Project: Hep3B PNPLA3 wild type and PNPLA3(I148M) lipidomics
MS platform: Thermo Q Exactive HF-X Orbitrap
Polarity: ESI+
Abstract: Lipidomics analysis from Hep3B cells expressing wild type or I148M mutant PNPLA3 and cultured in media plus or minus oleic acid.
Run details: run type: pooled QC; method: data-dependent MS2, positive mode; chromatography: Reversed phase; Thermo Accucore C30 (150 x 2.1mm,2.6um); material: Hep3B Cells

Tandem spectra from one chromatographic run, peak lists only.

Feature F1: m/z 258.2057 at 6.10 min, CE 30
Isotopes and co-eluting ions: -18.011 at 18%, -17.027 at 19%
56.9247 50
62.0518 60
70.0986 51
72.8752 59
74.0969 53
81.8893 49
112.0727 48
128.0596 61
141.1106 56
235.0491 100

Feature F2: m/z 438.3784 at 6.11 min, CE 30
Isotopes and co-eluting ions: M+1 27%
55.0086 53
64.9338 55
80.1007 53
89.0601 100
121.0482 50
170.9450 52
196.9241 51
236.7657 49
253.8362 55
284.8004 49
297.9278 52
333.7083 56
380.7056 76

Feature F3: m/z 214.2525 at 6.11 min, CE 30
60.0151 12
122.8423 13
191.0237 100
196.8162 12
214.2526 99

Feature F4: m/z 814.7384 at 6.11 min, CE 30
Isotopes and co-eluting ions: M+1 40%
114.1279 100
223.2392 33
246.8088 32
261.0551 36
274.7746 35
330.7508 33
369.3017 33
480.2633 34

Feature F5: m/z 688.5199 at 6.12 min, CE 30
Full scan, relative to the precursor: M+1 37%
72.8960 29
75.0432 30
89.0600 100
133.0856 53
179.9662 28
260.7446 32
302.7928 72
336.2726 30
400.8389 30
409.7151 34
423.1909 30
517.1838 31
536.8735 29

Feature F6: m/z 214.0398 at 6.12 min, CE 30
62.0857 17
85.0362 13
85.9682 13
122.0865 12
135.0179 12
191.0239 100
192.8192 12
214.0395 22

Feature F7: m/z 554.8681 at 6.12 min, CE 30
62.0215 85
63.8883 83
114.9985 87
374.8541 72
504.4474 76
534.8342 100

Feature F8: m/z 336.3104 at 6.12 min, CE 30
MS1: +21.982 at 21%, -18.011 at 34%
59.0242 87
60.0423 88
140.0443 94
148.1907 84
288.2272 100

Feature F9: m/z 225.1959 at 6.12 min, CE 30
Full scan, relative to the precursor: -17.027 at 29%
75.8912 17
100.1123 39
103.1437 18
121.0431 17
172.9854 20
225.1952 100

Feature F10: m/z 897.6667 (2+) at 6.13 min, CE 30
126.9595 20
130.8829 21
162.1890 22
183.7484 20
192.7131 23
209.7573 21
214.0639 100
241.4847 20
256.8927 26
282.3119 24
293.8122 25
302.7918 28
324.2724 20
371.7224 23
486.2133 27
514.0463 21
515.9547 24
875.3430 28
964.0678 29

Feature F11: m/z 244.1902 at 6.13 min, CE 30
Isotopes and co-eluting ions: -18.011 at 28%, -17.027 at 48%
54.0195 91
195.0109 99
224.9481 100

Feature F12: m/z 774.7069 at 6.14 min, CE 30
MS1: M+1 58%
74.0970 100
223.0835 7
234.2816 7
281.7185 7
302.7978 20
329.3386 7
384.3256 15
448.1481 8
514.0213 7
701.1946 11
730.8011 8
763.5574 8

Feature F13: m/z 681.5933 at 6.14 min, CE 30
100.1123 33
302.7915 8
364.3568 25
381.3551 4
381.3833 100
645.6277 25

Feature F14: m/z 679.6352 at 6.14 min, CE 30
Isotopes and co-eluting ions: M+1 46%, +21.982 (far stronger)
60.0805 66
88.0957 67
94.9781 59
96.8623 66
105.0670 59
113.1159 67
117.8345 81
136.8557 66
370.6613 73
381.3839 100
397.3781 82
402.3244 69
513.8585 76
666.9218 73

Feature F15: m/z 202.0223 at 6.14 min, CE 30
98.9887 8
149.0961 15
167.1063 34
179.0063 100
185.0803 10
202.0223 24

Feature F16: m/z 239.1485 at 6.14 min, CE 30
89.0600 100
101.9915 27
105.0338 41
163.8916 31
168.9443 28
188.0731 28
201.1218 28

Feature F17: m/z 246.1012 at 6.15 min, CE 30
62.0617 17
112.1361 12
113.0643 10
125.9863 11
163.0586 10
165.1635 10
211.1279 22
211.1405 100

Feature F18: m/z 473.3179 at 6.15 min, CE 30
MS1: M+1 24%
122.1656 29
124.0309 27
276.0150 30
302.7880 100
361.1921 63
369.7272 29
405.2297 29
428.7946 29

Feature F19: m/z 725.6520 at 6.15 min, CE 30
61.9844 27
68.9376 26
131.0849 29
215.0051 32
254.7849 29
301.2206 28
302.7887 59
350.2342 29
384.3245 100
391.2628 28
591.1205 35
629.0560 36
704.1251 37

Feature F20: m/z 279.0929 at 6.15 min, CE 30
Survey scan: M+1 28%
51.9573 7
62.0552 10
89.0931 8
149.0231 11
180.9042 8
211.2677 13
279.0929 100

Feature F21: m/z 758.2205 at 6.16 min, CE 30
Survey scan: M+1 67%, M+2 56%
55.9206 24
182.9411 23
193.8919 29
286.2595 27
299.0612 32
302.7995 100
343.8516 27
401.2929 27
703.3068 34
703.3666 36

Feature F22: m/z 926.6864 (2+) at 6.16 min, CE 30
132.7976 8
152.8023 8
171.1656 9
178.9633 9
191.2452 8
204.3535 9
210.8833 100
281.7242 9
302.7901 27
363.8604 8
444.0277 8
510.4916 11
802.8655 10

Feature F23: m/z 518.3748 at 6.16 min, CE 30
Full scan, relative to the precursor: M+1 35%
62.0123 21
71.9484 18
210.8905 24
210.9905 21
212.9125 100
212.9319 25
216.1900 25
244.0231 21
266.9413 21
302.7729 19
302.7910 39
321.1780 20
342.9326 21
361.1914 29
371.1730 20
412.8105 22
455.3662 19
489.9086 19

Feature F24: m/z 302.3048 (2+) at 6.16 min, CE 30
55.1413 18
61.0886 17
68.4640 22
70.2478 17
76.2266 19
84.0963 17
135.2006 17
161.6603 19
163.6977 15
181.5917 16
185.4379 17
196.4962 15
211.6422 18
212.8923 17
214.6564 25
214.6668 46
221.3680 17
246.3270 18
267.4224 17
286.7639 16
302.3049 100
344.3456 18
358.0556 16
360.0272 16
369.3013 15
383.4746 16
398.5222 20
407.6247 17

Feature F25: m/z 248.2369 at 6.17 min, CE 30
61.9855 13
86.0278 15
89.8770 12
108.0002 13
192.2071 13
214.8212 24
214.8326 28
248.2373 100

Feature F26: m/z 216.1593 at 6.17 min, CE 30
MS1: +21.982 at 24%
68.0331 28
181.1221 52
192.8344 32
193.0222 100

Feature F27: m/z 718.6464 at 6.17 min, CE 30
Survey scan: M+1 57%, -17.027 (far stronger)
55.9459 47
70.9476 52
82.8922 46
114.0594 48
160.1266 51
258.1029 61
297.3729 57
302.7883 89
324.0570 54
330.2667 48
348.2849 54
359.0924 53
384.3258 100
401.0410 49
500.4086 56
538.2660 56

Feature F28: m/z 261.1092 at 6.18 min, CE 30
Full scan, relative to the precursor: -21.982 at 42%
53.0074 31
61.9886 35
74.0969 35
261.1107 100

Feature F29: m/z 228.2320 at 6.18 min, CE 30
62.9798 14
71.9444 16
71.9517 14
149.0591 22
150.9296 15
163.9647 15
199.2139 15
205.0394 17
214.9904 35
215.0014 29
228.2318 100

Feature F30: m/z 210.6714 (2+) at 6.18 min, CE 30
62.2289 30
65.1517 30
65.3107 27
83.3125 32
89.1271 31
95.0491 34
128.0191 75
129.0701 33
147.0498 51
149.0595 100
161.5703 36
162.4878 29
170.0653 29
302.7936 84
322.7481 33

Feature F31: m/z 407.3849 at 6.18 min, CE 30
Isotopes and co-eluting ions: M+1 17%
169.0699 30
174.1108 26
183.0968 29
190.7886 28
198.0632 36
227.9135 27
289.7299 27
302.7871 46
407.3844 100

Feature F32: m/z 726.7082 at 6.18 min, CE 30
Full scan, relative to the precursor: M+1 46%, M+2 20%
72.0919 25
79.0615 24
100.1123 22
131.0850 21
161.1737 27
215.0068 71
273.1538 22
289.3593 25
302.7895 37
364.3549 34
381.3833 100
588.3102 29
643.3144 27
645.6203 38
688.3011 25

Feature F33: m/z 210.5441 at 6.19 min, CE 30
60.0814 100
61.0245 58
61.8850 66
62.0060 71
87.0444 73

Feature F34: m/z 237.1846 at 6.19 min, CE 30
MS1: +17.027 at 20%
53.7820 43
56.1353 44
60.4272 41
60.4587 51
62.6902 39
76.2442 45
80.9027 45
83.2333 54
85.0993 37
96.7226 42
122.5850 44
123.5599 44
138.5415 49
149.9249 51
176.7739 48
214.6559 82
214.6665 100

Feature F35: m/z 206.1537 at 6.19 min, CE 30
57.0312 7
110.1408 7
156.9715 6
188.1072 8
206.1537 100

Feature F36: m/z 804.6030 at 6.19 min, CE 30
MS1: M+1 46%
57.9802 61
67.9089 59
69.9347 51
69.9393 69
69.9476 57
89.0601 100
120.8403 63
133.0859 60
133.1600 58
206.8875 61
217.1258 64
316.2831 77
330.7122 60
704.6929 70

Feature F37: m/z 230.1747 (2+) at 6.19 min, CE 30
74.5893 16
84.6068 17
128.2420 19
153.6099 21
163.6287 22
195.1372 38
205.1803 22
212.6035 26
212.6053 35
212.6174 100
230.1748 32
259.8247 24
275.1739 20
291.9371 19
302.1331 23
304.0360 19
312.7925 20
336.8171 19
348.5581 21
386.7690 19

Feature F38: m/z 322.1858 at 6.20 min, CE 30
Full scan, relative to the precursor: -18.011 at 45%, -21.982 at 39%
77.9327 87
114.0096 95
122.0003 93
180.0527 100
214.7794 89

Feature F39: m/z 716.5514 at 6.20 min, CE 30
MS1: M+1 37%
89.0600 100
98.9464 41
114.0885 39
125.0457 40
133.0857 94
274.2009 38
302.7899 61
309.7621 38
482.8036 41

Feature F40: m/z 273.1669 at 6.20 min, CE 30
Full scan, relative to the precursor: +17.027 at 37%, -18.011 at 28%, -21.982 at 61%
60.8942 14
107.9903 15
161.0025 14
163.0798 16
273.1663 100

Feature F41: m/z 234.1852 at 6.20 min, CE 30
73.0290 17
106.9840 9
188.0911 19
217.1069 17
234.1847 100

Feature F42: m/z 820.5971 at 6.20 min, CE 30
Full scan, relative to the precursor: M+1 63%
75.0378 48
89.0600 68
206.2006 48
302.7852 100
339.2927 53
421.8860 54
422.2546 56
538.6794 68
756.9739 63
768.4148 53

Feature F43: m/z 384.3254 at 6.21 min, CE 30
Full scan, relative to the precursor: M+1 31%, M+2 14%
105.0701 100
111.9670 42
117.0703 41
131.0853 48
132.8531 38
150.9541 40
178.0358 42
302.7798 47
302.7986 85
382.3623 46

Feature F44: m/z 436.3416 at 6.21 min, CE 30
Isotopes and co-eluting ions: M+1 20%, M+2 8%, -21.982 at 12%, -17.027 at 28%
70.8889 10
71.9201 13
102.1400 11
149.0228 19
189.8596 11
211.1664 100
223.8319 14
235.2477 10
237.1709 11
257.2037 12
302.7860 22
302.8019 12
368.9781 11

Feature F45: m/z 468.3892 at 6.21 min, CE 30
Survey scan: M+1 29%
56.9061 48
72.9312 49
89.0601 100
93.0919 42
302.7923 63
380.1887 56

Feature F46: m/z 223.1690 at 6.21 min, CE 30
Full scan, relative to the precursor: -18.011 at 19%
52.8603 33
64.7718 27
73.0289 47
89.0600 43
96.8504 30
123.5841 26
214.5976 31
214.6541 65
214.6655 89
223.1689 100

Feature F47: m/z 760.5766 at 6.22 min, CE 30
89.0602 38
111.0787 18
133.0856 20
180.8516 22
228.8810 16
281.1864 16
302.7822 45
302.8023 31
384.3251 100
401.3524 32
521.3376 16
670.7311 21
721.4821 18

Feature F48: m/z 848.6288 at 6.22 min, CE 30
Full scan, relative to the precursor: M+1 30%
85.9480 29
115.0440 34
144.1866 26
148.0649 24
192.1890 30
214.9477 100
292.2431 30
573.2006 31
648.2295 29

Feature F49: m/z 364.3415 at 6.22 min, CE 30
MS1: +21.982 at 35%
138.1421 54
212.0711 100
282.9337 58
286.8604 57
302.7882 88
320.9998 50
329.3511 52

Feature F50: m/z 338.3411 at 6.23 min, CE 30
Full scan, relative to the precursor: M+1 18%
54.9374 42
226.2731 44
302.7794 84
302.7991 100

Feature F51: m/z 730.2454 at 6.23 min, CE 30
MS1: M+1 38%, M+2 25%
62.9528 56
133.8263 61
141.0415 60
157.8007 65
203.9725 52
232.8639 62
302.7830 81
302.8003 100
426.1132 64
